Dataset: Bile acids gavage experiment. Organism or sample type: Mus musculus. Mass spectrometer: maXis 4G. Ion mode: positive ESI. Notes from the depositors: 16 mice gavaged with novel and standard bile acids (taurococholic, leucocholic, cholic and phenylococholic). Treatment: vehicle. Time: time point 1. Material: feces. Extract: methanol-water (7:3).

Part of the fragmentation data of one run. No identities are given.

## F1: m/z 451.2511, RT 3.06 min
[451.2571, 12] | [437.2037, 12] | [407.2171, 10] | [333.1980, 9] | [329.1417, 24] | [313.1849, 16] | [311.1292, 23] | [276.1525, 27] | [261.1230, 11] | [259.1082, 10] | [258.1420, 17] | [258.1099, 10] | [256.0479, 9] | [244.0989, 10] | [241.1044, 9] | [240.1363, 13] | [240.0967, 35] | [234.1400, 9] | [217.1309, 9] | [216.1359, 12] | [215.1393, 25] | [208.0584, 15] | [200.1026, 14] | [195.0664, 22] | [185.1289, 30] | [182.0819, 10] | [158.1427, 21] | [157.1368, 100] | [155.0797, 9] | [152.0830, 9] | [147.1122, 20] | [147.0781, 11] | [136.0782, 12] | [129.1068, 15] | [86.1001, 26] | [84.0867, 9]

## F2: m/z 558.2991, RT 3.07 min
[531.3140, 7] | [509.2381, 8] | [473.6519, 7] | [463.2279, 7] | [440.2034, 8] | [439.1825, 100] | [422.1515, 12] | [324.1802, 7] | [311.1058, 13] | [296.1906, 8] | [283.1386, 7] | [283.0613, 8] | [273.1273, 9] | [268.1306, 9] | [260.1556, 9] | [247.1233, 7] | [244.1217, 7] | [243.1364, 16] | [242.1504, 11] | [230.1117, 14] | [228.1280, 9] | [225.1218, 7] | [216.1426, 8] | [215.1423, 48] | [215.1004, 7] | [213.1255, 12] | [210.1056, 8] | [208.0580, 13] | [198.1437, 7] | [187.1131, 11] | [175.1135, 8] | [171.1059, 11] | [156.0762, 7] | [147.1142, 14] | [143.1231, 19] | [86.1003, 11]

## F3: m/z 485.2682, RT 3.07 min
[483.2494, 19] | [468.2672, 8] | [429.1841, 8] | [370.2059, 8] | [357.2081, 8] | [353.1793, 15] | [340.0567, 7] | [336.1298, 7] | [313.1186, 8] | [309.1359, 8] | [302.1711, 41] | [285.1168, 7] | [284.1600, 24] | [272.1613, 9] | [259.1081, 7] | [258.1068, 7] | [257.1223, 14] | [240.0971, 16] | [239.1115, 12] | [238.0838, 8] | [229.1559, 9] | [226.1144, 9] | [222.0779, 7] | [215.1391, 100] | [210.0842, 7] | [197.1339, 7] | [195.1159, 8] | [188.0744, 7] | [185.1314, 27] | [185.0924, 25] | [157.1336, 10] | [137.0640, 7] | [136.0797, 7] | [127.0393, 7] | [116.0742, 12] | [101.0753, 8]

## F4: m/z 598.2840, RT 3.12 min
[482.1434, 3] | [479.2220, 4] | [444.2195, 4] | [443.2090, 7] | [363.1710, 5] | [351.1242, 5] | [343.2006, 5] | [305.0991, 3] | [293.1555, 5] | [287.0870, 4] | [269.1674, 3] | [268.1720, 15] | [267.1691, 36] | [267.1317, 5] | [265.1525, 7] | [257.1516, 3] | [250.1391, 5] | [249.1268, 4] | [219.0892, 3] | [216.1030, 7] | [198.0802, 4] | [195.0708, 4] | [187.1153, 4] | [186.1163, 4] | [179.0749, 5] | [178.0591, 7] | [177.0562, 73] | [157.0839, 9] | [156.0783, 100] | [147.0471, 4] | [137.0598, 4] | [130.0902, 4] | [116.0715, 4] | [110.0752, 16] | [85.0351, 4] | [84.0518, 5]

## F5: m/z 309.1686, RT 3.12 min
[307.1634, 4] | [282.0271, 7] | [275.0604, 5] | [265.1957, 4] | [264.1995, 4] | [264.1758, 5] | [256.0942, 4] | [255.1003, 18] | [241.0856, 4] | [221.1350, 4] | [214.1213, 5] | [202.0533, 5] | [201.0438, 4] | [195.0858, 5] | [191.0760, 4] | [177.0574, 6] | [167.0847, 4] | [166.0879, 5] | [163.0889, 4] | [162.0605, 8] | [159.1172, 4] | [158.0897, 5] | [156.1022, 5] | [156.0731, 5] | [148.1174, 6] | [145.0335, 6] | [144.0824, 4] | [137.0452, 7] | [136.0807, 6] | [136.0426, 100] | [133.0346, 5] | [129.1071, 13] | [120.0840, 4] | [116.0776, 4] | [105.0783, 5] | [96.0498, 6]

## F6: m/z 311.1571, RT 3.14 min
[258.8979, 6] | [238.0474, 3] | [191.0676, 5] | [189.0586, 3] | [188.0775, 3] | [184.0684, 2] | [182.1180, 3] | [182.0852, 4] | [182.0637, 2] | [176.0482, 3] | [172.0857, 2] | [170.0627, 4] | [162.0730, 3] | [159.0965, 3] | [149.0595, 3] | [146.0654, 10] | [142.0679, 3] | [137.0442, 10] | [136.0807, 4] | [136.0430, 100] | [135.1065, 3] | [132.0880, 3] | [130.0152, 2] | [128.0520, 4] | [124.0776, 3] | [120.0454, 2] | [118.0712, 9] | [110.1024, 3] | [110.0739, 4] | [108.0487, 12] | [106.0612, 2] | [96.0493, 11] | [91.0628, 4] | [89.0476, 2] | [86.1011, 3] | [85.0696, 3]

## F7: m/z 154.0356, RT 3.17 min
[147.0634, 11] | [146.0615, 50] | [130.0680, 20] | [129.0493, 14] | [128.0532, 100] | [117.0640, 9] | [115.0418, 7] | [102.0381, 6] | [89.0473, 7]

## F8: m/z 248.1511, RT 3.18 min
[239.1076, 5] | [238.0374, 7] | [229.1963, 4] | [226.0959, 23] | [225.0917, 100] | [217.0414, 5] | [212.1754, 4] | [211.0784, 5] | [210.0676, 14] | [207.0819, 8] | [197.1300, 5] | [184.0109, 4] | [182.0721, 6] | [181.0684, 6] | [179.0861, 6] | [178.0821, 4] | [163.0395, 5] | [156.1200, 7] | [155.1214, 54] | [148.1168, 6] | [146.0634, 5] | [146.0348, 3] | [133.1021, 3] | [133.0473, 6] | [131.0529, 19] | [120.0580, 7] | [119.0505, 7] | [113.0752, 15] | [112.1159, 19] | [110.0970, 4] | [107.0522, 12] | [104.0657, 4] | [103.0580, 7] | [101.0752, 7] | [91.0556, 7] | [84.0872, 19]

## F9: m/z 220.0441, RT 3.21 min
[218.0198, 2] | [217.9910, 3] | [210.0517, 2] | [204.0325, 3] | [203.9716, 2] | [203.0278, 3] | [202.0143, 8] | [194.0392, 3] | [192.0686, 3] | [192.0121, 3] | [191.0784, 3] | [186.0183, 3] | [184.0067, 15] | [176.0955, 2] | [161.0157, 2] | [158.9730, 2] | [158.0977, 2] | [149.0978, 2] | [148.1207, 2] | [148.0703, 2] | [147.0641, 16] | [146.0618, 100] | [139.0432, 2] | [133.1018, 3] | [132.0463, 4] | [129.0549, 7] | [129.0320, 2] | [128.0527, 16]

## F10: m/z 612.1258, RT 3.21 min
[440.0829, 5] | [439.0818, 34] | [423.0740, 4] | [422.0729, 21] | [421.0694, 100] | [284.0439, 14] | [268.0400, 3] | [267.0365, 13] | [266.0329, 95] | [249.0224, 2] | [248.0218, 22] | [242.1539, 3] | [230.0125, 10] | [192.0689, 3] | [174.0558, 4] | [146.0630, 9]

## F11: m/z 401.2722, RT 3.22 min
[298.0886, 3] | [284.0433, 7] | [267.0362, 5] | [266.0334, 43] | [258.0626, 4] | [248.0244, 7] | [241.0563, 3] | [240.0530, 15] | [238.0401, 16] | [230.0908, 3] | [230.0116, 7] | [222.0461, 3] | [214.0490, 15] | [213.1564, 5] | [209.0761, 5] | [204.0333, 3] | [199.1834, 3] | [192.0660, 12] | [189.1250, 3] | [187.1444, 6] | [187.1092, 3] | [177.1259, 3] | [177.0918, 3] | [177.0579, 3] | [174.0612, 8] | [162.0610, 7] | [159.0916, 4] | [147.0658, 13] | [146.0620, 100] | [141.1071, 3] | [136.0812, 5] | [135.0676, 3] | [120.0670, 3] | [116.0745, 3] | [103.0549, 3] | [87.1079, 3]

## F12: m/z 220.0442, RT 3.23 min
[212.0281, 6] | [204.1280, 5] | [204.0329, 9] | [202.0175, 13] | [198.9729, 5] | [194.0518, 6] | [186.0245, 10] | [184.0058, 17] | [178.0006, 7] | [177.0167, 6] | [176.1462, 5] | [174.0564, 5] | [174.0265, 7] | [171.0149, 5] | [169.9848, 6] | [169.0553, 5] | [169.0117, 6] | [167.0254, 8] | [163.0585, 5] | [162.0560, 7] | [158.0631, 5] | [156.0027, 5] | [151.9872, 6] | [147.0645, 13] | [146.0624, 100] | [145.9907, 6] | [141.0591, 6] | [135.0125, 7] | [132.0456, 16] | [130.0699, 18] | [128.0516, 22] | [123.0472, 8] | [118.0667, 8] | [111.0997, 7] | [104.0550, 7] | [93.0637, 6]

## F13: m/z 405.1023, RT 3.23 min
[354.1420, 4] | [337.2053, 4] | [288.1873, 4] | [281.0694, 4] | [266.0300, 9] | [257.0900, 4] | [248.0246, 5] | [234.0357, 5] | [216.0982, 4] | [215.0504, 8] | [214.1644, 4] | [214.0471, 100] | [212.1132, 7] | [192.1022, 4] | [191.0549, 5] | [181.0511, 3] | [180.0688, 5] | [171.1108, 6] | [168.0868, 4] | [162.0603, 4] | [159.0938, 4] | [155.0931, 4] | [152.0813, 10] | [152.0552, 4] | [148.0401, 4] | [147.1129, 5] | [146.0620, 10] | [143.0820, 4] | [136.0796, 12] | [132.0823, 5] | [112.0771, 4] | [112.0402, 5] | [110.0789, 5] | [101.0717, 3] | [86.1030, 4] | [84.0875, 4]

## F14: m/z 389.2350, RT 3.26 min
[295.0984, 7] | [287.0869, 6] | [273.1276, 6] | [257.0927, 6] | [254.0828, 7] | [241.0796, 7] | [239.0743, 7] | [226.1037, 10] | [211.1425, 11] | [207.1115, 8] | [201.1241, 17] | [199.1861, 7] | [189.1220, 7] | [189.0697, 7] | [184.0807, 9] | [177.0525, 10] | [175.0815, 7] | [174.1233, 6] | [173.1286, 100] | [171.0328, 6] | [165.0692, 12] | [164.0823, 10] | [160.0768, 9] | [159.0947, 8] | [157.0826, 8] | [149.0315, 9] | [136.0783, 18] | [135.0722, 8] | [133.0329, 7] | [128.1056, 7] | [121.0871, 15] | [120.0825, 15] | [119.0889, 7] | [110.0792, 7] | [91.0593, 9] | [84.0859, 18]

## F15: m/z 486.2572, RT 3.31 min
[442.2625, 10] | [309.0957, 7] | [294.2173, 8] | [294.1773, 10] | [277.1879, 16] | [246.1774, 9] | [236.1245, 13] | [223.1529, 8] | [222.1127, 17] | [221.1298, 7] | [220.1374, 14] | [213.1239, 8] | [211.1427, 7] | [211.1141, 7] | [209.1161, 7] | [208.1088, 7] | [207.1164, 10] | [206.1167, 100] | [205.1334, 13] | [197.1329, 10] | [187.1020, 8] | [186.0892, 10] | [185.0917, 11] | [183.1493, 7] | [176.1022, 7] | [175.1194, 8] | [169.1374, 7] | [159.0774, 9] | [147.1143, 6] | [146.0697, 9] | [144.0674, 9] | [137.0637, 7] | [136.0780, 16] | [120.0814, 7] | [112.1161, 9] | [86.1001, 11]

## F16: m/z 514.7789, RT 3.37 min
[513.2415, 14] | [512.2580, 13] | [496.2791, 38] | [451.1971, 8] | [349.1474, 9] | [348.2256, 17] | [343.1457, 12] | [331.1909, 11] | [302.1463, 9] | [295.2163, 18] | [294.2151, 100] | [287.0934, 11] | [284.1966, 15] | [283.1616, 9] | [279.1464, 8] | [278.1912, 17] | [278.1413, 31] | [277.1903, 86] | [277.1080, 9] | [276.1488, 10] | [272.1618, 15] | [267.1709, 9] | [265.1530, 10] | [260.1258, 9] | [255.1418, 13] | [251.1392, 9] | [239.1435, 9] | [223.1429, 17] | [217.1407, 14] | [206.1192, 66] | [177.0552, 9] | [171.1127, 14] | [166.0892, 14] | [157.1342, 10] | [143.1227, 10] | [116.0757, 9]

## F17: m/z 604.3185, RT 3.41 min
[604.3238, 19] | [551.2970, 11] | [550.2902, 39] | [532.2795, 11] | [521.2812, 24] | [520.2782, 58] | [455.2717, 10] | [454.2654, 36] | [425.2417, 13] | [384.2267, 16] | [366.2199, 11] | [341.1691, 20] | [331.1857, 24] | [323.1599, 24] | [313.1747, 31] | [297.1449, 11] | [295.1654, 26] | [293.1483, 14] | [279.1366, 15] | [277.1904, 19] | [275.1747, 45] | [265.1547, 26] | [236.1125, 14] | [234.1339, 13] | [229.1539, 19] | [220.1328, 14] | [218.1042, 13] | [216.1201, 13] | [207.1211, 21] | [206.1190, 100] | [198.1121, 14] | [187.1458, 14] | [180.1035, 41] | [162.0942, 13] | [150.0947, 45] | [116.0745, 16]

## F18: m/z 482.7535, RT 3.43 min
[467.2692, 10] | [466.2699, 11] | [425.2059, 9] | [337.1786, 8] | [329.0598, 19] | [294.2197, 17] | [286.1793, 8] | [286.1446, 11] | [277.1889, 12] | [275.1421, 8] | [272.0373, 10] | [271.1567, 9] | [258.1596, 9] | [249.1529, 11] | [243.1246, 9] | [231.1085, 10] | [229.1504, 9] | [225.1112, 10] | [225.0761, 11] | [215.1421, 10] | [213.1263, 12] | [195.0645, 8] | [189.0554, 13] | [187.1452, 52] | [183.1510, 9] | [175.1218, 8] | [173.1304, 9] | [158.0894, 9] | [157.1357, 11] | [157.0818, 12] | [156.0778, 100] | [136.0758, 15] | [130.0658, 12] | [120.0873, 16] | [116.0730, 24] | [110.0761, 37]

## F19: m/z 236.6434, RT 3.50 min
[234.9561, 7] | [222.0966, 8] | [220.1246, 9] | [206.1173, 13] | [205.0472, 6] | [203.9426, 7] | [198.0907, 7] | [194.0529, 6] | [193.1279, 8] | [191.0184, 11] | [188.0562, 6] | [178.0811, 6] | [173.0981, 9] | [168.0844, 7] | [164.1094, 6] | [163.1083, 7] | [158.9890, 11] | [152.1030, 6] | [151.0097, 7] | [150.1006, 9] | [138.0816, 6] | [138.0510, 7] | [137.0624, 100] | [137.0382, 7] | [136.9313, 6] | [133.0751, 6] | [131.0878, 6] | [129.0497, 6] | [118.9276, 6] | [110.0638, 6] | [107.0550, 44] | [98.9785, 7] | [94.0439, 8] | [89.0454, 6] | [86.9797, 6] | [84.0875, 8]

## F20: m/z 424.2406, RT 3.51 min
[389.0681, 4] | [282.0840, 5] | [280.1628, 4] | [258.0971, 5] | [246.1149, 4] | [234.1308, 6] | [231.1706, 15] | [213.1573, 4] | [213.1266, 4] | [208.1308, 4] | [196.0740, 5] | [192.0955, 4] | [191.0874, 4] | [187.1499, 6] | [186.0948, 5] | [177.0574, 4] | [175.1185, 6] | [171.1148, 4] | [162.0626, 7] | [159.0924, 12] | [157.1008, 4] | [156.0807, 6] | [146.0638, 5] | [143.0777, 4] | [136.0741, 6] | [133.0692, 4] | [128.0707, 13] | [123.0544, 6] | [121.0869, 5] | [120.0838, 9] | [119.0931, 4] | [118.0895, 100] | [110.0770, 9] | [101.0792, 7] | [100.0802, 62] | [86.1045, 7]

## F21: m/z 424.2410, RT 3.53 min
[309.0927, 11] | [244.1287, 11] | [235.0656, 10] | [231.1704, 18] | [230.1350, 12] | [229.0830, 10] | [214.1476, 10] | [213.1256, 9] | [212.1286, 10] | [196.0763, 11] | [196.0575, 10] | [189.1026, 12] | [188.0761, 13] | [187.1143, 12] | [185.0726, 12] | [179.0709, 9] | [178.0545, 11] | [175.0448, 10] | [166.0951, 10] | [162.0571, 13] | [159.0941, 28] | [158.1049, 10] | [156.0833, 9] | [137.0620, 17] | [136.0757, 10] | [130.1103, 12] | [129.1044, 12] | [128.0720, 31] | [125.0987, 9] | [120.0960, 10] | [119.0893, 11] | [118.0903, 100] | [110.0750, 13] | [107.0482, 10] | [100.0822, 19] | [86.0999, 11]

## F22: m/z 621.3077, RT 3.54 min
[558.0173, 50] | [541.0124, 13] | [540.0063, 93] | [477.9892, 14] | [475.9909, 24] | [470.2302, 23] | [455.9921, 21] | [440.2187, 14] | [413.9766, 16] | [393.9685, 24] | [357.2440, 11] | [357.1389, 14] | [342.1705, 16] | [323.1591, 52] | [313.1762, 33] | [311.1566, 12] | [296.1647, 12] | [295.1678, 100] | [293.1471, 38] | [281.1446, 16] | [279.1305, 14] | [266.1513, 12] | [265.1552, 65] | [264.1443, 21] | [263.1377, 98] | [261.1591, 16] | [253.1560, 21] | [251.1376, 25] | [221.1287, 13] | [218.1053, 14] | [215.1353, 22] | [207.1123, 23] | [200.0955, 13] | [129.1060, 13] | [120.0838, 27] | [116.0744, 57]

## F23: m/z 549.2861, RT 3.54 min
[420.0927, 6] | [353.1380, 5] | [350.1286, 5] | [313.1362, 6] | [312.1866, 7] | [287.1318, 6] | [270.1485, 5] | [263.1400, 13] | [260.1656, 7] | [259.1610, 9] | [257.0886, 7] | [253.1371, 6] | [251.1428, 48] | [230.1054, 6] | [228.1356, 6] | [227.0888, 5] | [224.1486, 17] | [223.1449, 100] | [217.0939, 6] | [216.1170, 7] | [215.1394, 10] | [213.1194, 6] | [207.1184, 8] | [206.1178, 9] | [204.1418, 9] | [197.1295, 6] | [189.0836, 6] | [173.1231, 7] | [155.0848, 5] | [147.0864, 7] | [146.0817, 14] | [144.0671, 6] | [137.0688, 6] | [130.0675, 8] | [120.0832, 11] | [116.0730, 31]

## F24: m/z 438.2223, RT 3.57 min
[422.1537, 9] | [324.0988, 12] | [323.0890, 90] | [314.1089, 9] | [309.1093, 12] | [304.2054, 12] | [296.1021, 14] | [293.0751, 8] | [292.0686, 14] | [291.0637, 22] | [282.0925, 11] | [271.1212, 8] | [265.0826, 18] | [263.0652, 18] | [257.0655, 8] | [256.0632, 21] | [247.1040, 9] | [213.1212, 13] | [206.1192, 12] | [204.0982, 9] | [202.0575, 9] | [201.0564, 100] | [190.0496, 8] | [175.0783, 8] | [170.0580, 8] | [162.0569, 8] | [149.0610, 8] | [148.0525, 8] | [147.0471, 33] | [136.0802, 13] | [131.0838, 11] | [130.0873, 10] | [120.0870, 12] | [117.0569, 10] | [110.0736, 13] | [86.1025, 15]

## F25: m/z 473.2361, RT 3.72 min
[473.2358, 91] | [456.2131, 12] | [455.2264, 4] | [431.2183, 3] | [415.1891, 6] | [414.1882, 21] | [413.2027, 5] | [333.1448, 4] | [325.1108, 6] | [316.1232, 9] | [315.1226, 74] | [308.1481, 5] | [299.1163, 5] | [298.1153, 22] | [297.1105, 100] | [290.1389, 4] | [283.0916, 7] | [279.1006, 4] | [269.1176, 6] | [263.1395, 9] | [256.1064, 17] | [255.0999, 99] | [223.0743, 14] | [219.0661, 10] | [215.1407, 4] | [211.1072, 3] | [209.0850, 4] | [191.0723, 4] | [187.1463, 20] | [137.0609, 4] | [131.1317, 16] | [120.0834, 8] | [116.0740, 8] | [114.1063, 54] | [107.0531, 6] | [97.0800, 7]

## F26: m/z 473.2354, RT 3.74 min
[473.2395, 39] | [456.2109, 8] | [415.1924, 6] | [414.1881, 16] | [333.1395, 4] | [325.1039, 6] | [316.1276, 9] | [315.1205, 46] | [308.1487, 7] | [298.1132, 19] | [297.1103, 100] | [279.0984, 7] | [269.1167, 4] | [256.1038, 20] | [255.1019, 98] | [223.0754, 13] | [220.1354, 4] | [219.0648, 9] | [215.1351, 5] | [209.0809, 6] | [206.1191, 6] | [191.0714, 6] | [187.1457, 18] | [177.0555, 4] | [137.0596, 5] | [131.1323, 17] | [130.0552, 4] | [120.0850, 15] | [116.0738, 16] | [115.1065, 4] | [114.1064, 42] | [114.0618, 4] | [110.0708, 4] | [107.0528, 14] | [97.0822, 4] | [86.1033, 5]

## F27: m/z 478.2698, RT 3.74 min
[264.1437, 2] | [263.1386, 20] | [216.1395, 3] | [215.1362, 18] | [188.1476, 14] | [187.1452, 100] | [143.1217, 4] | [142.1251, 5] | [136.0784, 2] | [121.0890, 3] | [120.0845, 32] | [116.0741, 28] | [101.0771, 4] | [86.1028, 3]

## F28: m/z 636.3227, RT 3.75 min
[622.3140, 7] | [621.3137, 29] | [586.2933, 10] | [585.2922, 49] | [567.2841, 6] | [555.2811, 33] | [541.2620, 8] | [524.2628, 7] | [506.2452, 13] | [488.2368, 13] | [471.2277, 6] | [470.2260, 38] | [440.2165, 28] | [426.1998, 12] | [377.1878, 15] | [374.1898, 6] | [359.1805, 29] | [349.1949, 13] | [346.1953, 6] | [341.1706, 21] | [331.1865, 19] | [324.1630, 6] | [323.1588, 40] | [313.1739, 18] | [297.1477, 8] | [295.1634, 20] | [293.1472, 20] | [279.1333, 15] | [265.1515, 8] | [264.1479, 6] | [263.1384, 100] | [261.1236, 7] | [251.1386, 6] | [215.1395, 6] | [120.0844, 6] | [116.0728, 6]

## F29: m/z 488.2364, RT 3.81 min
[488.2392, 7] | [377.1837, 4] | [360.1584, 4] | [295.1636, 8] | [280.1292, 10] | [277.1588, 5] | [263.1343, 3] | [263.1055, 5] | [251.1423, 6] | [245.1293, 11] | [218.1317, 4] | [217.1346, 29] | [211.1430, 11] | [183.1475, 6] | [180.1029, 7] | [170.1168, 6] | [167.0541, 10] | [166.0854, 6] | [166.0513, 100] | [152.1069, 3] | [148.0414, 6] | [139.0625, 6] | [138.0580, 34] | [137.0646, 3] | [133.0637, 5] | [126.0586, 16] | [122.0628, 23] | [120.0836, 20] | [120.0528, 4] | [116.0725, 4] | [110.0715, 3] | [109.0559, 3] | [108.0477, 11] | [103.0560, 4] | [102.0548, 3] | [86.1008, 3]

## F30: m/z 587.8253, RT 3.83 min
[586.3091, 14] | [585.3062, 19] | [585.2368, 13] | [506.2356, 10] | [504.3183, 9] | [471.2400, 9] | [470.2370, 14] | [469.2448, 17] | [457.1978, 13] | [452.2290, 11] | [443.2158, 8] | [396.1780, 9] | [344.1151, 10] | [343.1387, 9] | [329.1788, 12] | [324.1441, 8] | [312.1634, 9] | [311.1522, 13] | [309.1432, 9] | [305.1899, 27] | [303.1688, 10] | [267.0902, 8] | [263.1386, 10] | [260.1351, 11] | [216.1384, 8] | [215.1377, 46] | [201.1237, 15] | [195.0827, 8] | [188.1477, 14] | [187.1454, 100] | [181.1064, 16] | [180.1016, 83] | [177.0558, 8] | [175.0867, 10] | [147.1141, 13] | [120.0823, 13]

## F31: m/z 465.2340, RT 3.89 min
[465.2354, 100] | [463.2453, 4] | [401.2541, 3] | [380.1535, 7] | [379.1484, 6] | [377.1360, 4] | [361.1375, 10] | [359.1244, 4] | [351.1818, 3] | [343.1324, 6] | [331.1390, 3] | [322.2097, 3] | [272.0829, 12] | [261.0710, 3] | [254.0681, 15] | [253.1184, 4] | [248.1105, 3] | [245.1333, 3] | [235.1479, 4] | [223.1460, 4] | [218.0475, 6] | [211.1450, 4] | [209.1051, 3] | [190.0091, 4] | [183.1497, 4] | [180.1016, 4] | [173.1305, 7] | [162.0619, 4] | [140.0714, 5] | [137.0616, 5] | [136.0784, 5] | [120.0881, 6] | [110.0761, 7] | [109.0680, 5] | [106.0509, 4] | [86.0975, 3]

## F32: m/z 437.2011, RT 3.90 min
[437.2001, 100] | [422.1771, 6] | [336.1078, 5] | [308.2253, 11] | [294.0774, 5] | [290.2059, 5] | [284.0777, 5] | [260.1685, 7] | [256.0466, 5] | [255.1441, 6] | [245.0751, 5] | [239.1094, 5] | [230.0476, 5] | [228.1031, 8] | [226.1041, 7] | [218.0848, 5] | [214.0825, 6] | [211.1196, 5] | [204.1062, 5] | [201.0897, 5] | [189.0829, 5] | [188.0694, 5] | [187.9653, 5] | [185.1673, 5] | [183.1534, 7] | [180.1048, 31] | [161.0572, 6] | [160.0857, 6] | [147.1200, 8] | [145.0665, 5] | [143.1186, 7] | [137.0596, 8] | [131.0530, 7] | [130.0717, 5] | [110.0764, 7] | [107.0548, 9]

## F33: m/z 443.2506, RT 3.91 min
[299.1350, 2] | [295.2007, 8] | [278.1736, 9] | [268.1708, 4] | [267.1698, 38] | [251.1461, 8] | [250.1434, 100] | [207.1233, 5] | [206.1176, 39] | [179.0721, 23] | [149.0612, 2] | [138.0655, 4] | [137.0624, 84] | [130.1253, 8] | [107.0535, 7]

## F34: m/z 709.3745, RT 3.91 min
[709.3774, 100] | [707.3865, 6] | [707.3128, 6] | [692.3627, 6] | [691.3892, 8] | [556.3212, 7] | [555.3273, 8] | [534.2000, 6] | [485.1349, 6] | [467.2116, 14] | [447.2108, 6] | [446.2220, 7] | [444.2199, 10] | [443.2250, 29] | [441.1965, 7] | [439.1900, 6] | [431.1974, 7] | [426.1987, 11] | [420.1743, 6] | [415.2221, 13] | [353.1797, 7] | [347.1111, 6] | [331.1271, 6] | [306.0924, 6] | [290.1346, 8] | [268.1734, 7] | [267.1690, 52] | [263.1400, 14] | [261.1580, 6] | [260.0579, 6] | [250.1433, 22] | [213.1211, 6] | [201.1289, 9] | [180.0974, 13] | [147.0672, 6] | [120.0839, 16]

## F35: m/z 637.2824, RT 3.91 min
[504.2160, 19] | [445.2258, 8] | [375.1679, 11] | [362.1980, 9] | [358.1503, 12] | [357.1497, 34] | [347.1645, 19] | [341.1669, 9] | [333.2036, 9] | [331.1891, 12] | [329.1494, 100] | [323.1574, 12] | [297.1457, 11] | [294.2177, 10] | [293.1474, 14] | [279.1285, 8] | [277.1804, 9] | [267.1704, 8] | [265.1542, 9] | [264.1435, 16] | [263.1381, 47] | [261.1609, 10] | [253.1553, 51] | [252.1421, 8] | [244.0812, 14] | [236.1275, 38] | [234.0890, 9] | [232.0845, 9] | [231.0659, 12] | [221.1279, 9] | [215.1409, 11] | [187.1455, 14] | [180.1009, 17] | [167.0755, 9] | [120.0841, 25] | [116.0736, 19]

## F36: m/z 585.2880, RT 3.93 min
[585.2922, 23] | [542.2648, 2] | [541.2627, 6] | [323.1599, 3] | [296.1667, 3] | [295.1645, 24] | [277.1534, 6] | [263.1378, 2] | [251.1411, 6] | [188.1291, 2] | [180.1029, 5] | [170.1184, 3] | [167.0528, 7] | [166.0516, 100] | [138.0579, 12] | [122.0638, 5] | [120.0830, 8] | [116.0752, 4]

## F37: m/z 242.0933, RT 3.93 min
[239.0271, 7] | [229.0854, 15] | [227.0749, 4] | [224.0003, 4] | [216.0331, 5] | [215.0225, 24] | [211.9991, 3] | [211.0781, 3] | [211.0298, 4] | [210.0262, 4] | [205.0830, 3] | [198.0183, 11] | [197.0159, 16] | [187.1078, 3] | [187.0756, 6] | [187.0334, 4] | [179.0656, 5] | [179.0019, 12] | [175.0811, 4] | [169.0477, 4] | [163.0379, 3] | [161.9962, 3] | [160.9950, 7] | [150.0697, 6] | [147.0470, 3] | [145.0291, 4] | [138.0665, 12] | [137.0619, 100] | [130.0674, 4] | [122.0387, 9] | [107.0538, 14] | [104.0360, 4] | [98.0682, 4] | [94.0447, 10] | [91.0638, 3] | [87.0218, 3]

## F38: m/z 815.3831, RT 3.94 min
[469.2195, 5] | [468.2184, 26] | [467.2136, 100] | [373.1572, 2] | [372.1614, 4] | [371.1606, 20]

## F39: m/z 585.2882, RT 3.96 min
[585.2918, 21] | [583.3629, 3] | [542.2478, 3] | [541.2590, 4] | [526.3110, 3] | [332.1062, 3] | [323.1571, 3] | [311.1678, 3] | [296.1720, 5] | [295.1624, 22] | [279.1359, 2] | [277.1546, 7] | [269.1254, 3] | [263.1396, 5] | [251.1358, 7] | [233.1631, 3] | [228.1360, 3] | [227.1130, 3] | [209.0903, 3] | [193.1275, 3] | [185.1304, 4] | [183.1469, 3] | [183.1186, 3] | [182.0815, 3] | [180.1020, 9] | [167.0522, 6] | [166.0520, 100] | [153.0551, 3] | [140.0675, 3] | [139.0632, 3] | [138.0589, 11] | [126.0584, 3] | [122.0628, 11] | [120.0845, 23] | [116.0746, 7] | [110.0705, 3]

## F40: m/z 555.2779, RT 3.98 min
[555.2728, 9] | [536.2146, 2] | [518.2417, 2] | [512.2599, 3] | [511.2574, 9] | [500.2579, 3] | [439.1994, 2] | [312.1804, 3] | [293.1498, 3] | [271.1964, 3] | [268.1679, 3] | [265.1536, 20] | [264.1271, 2] | [263.1414, 2] | [253.1933, 3] | [249.1216, 4] | [236.0679, 2] | [221.1217, 11] | [203.1422, 2] | [187.1464, 4] | [186.0749, 2] | [180.1028, 3] | [171.1127, 3] | [148.0071, 8] | [140.0802, 2] | [137.0771, 3] | [137.0452, 13] | [136.0803, 3] | [136.0421, 100] | [134.0655, 3] | [131.0551, 3] | [120.0843, 8] | [116.0777, 3] | [108.0484, 2] | [101.0785, 3] | [86.1020, 3]
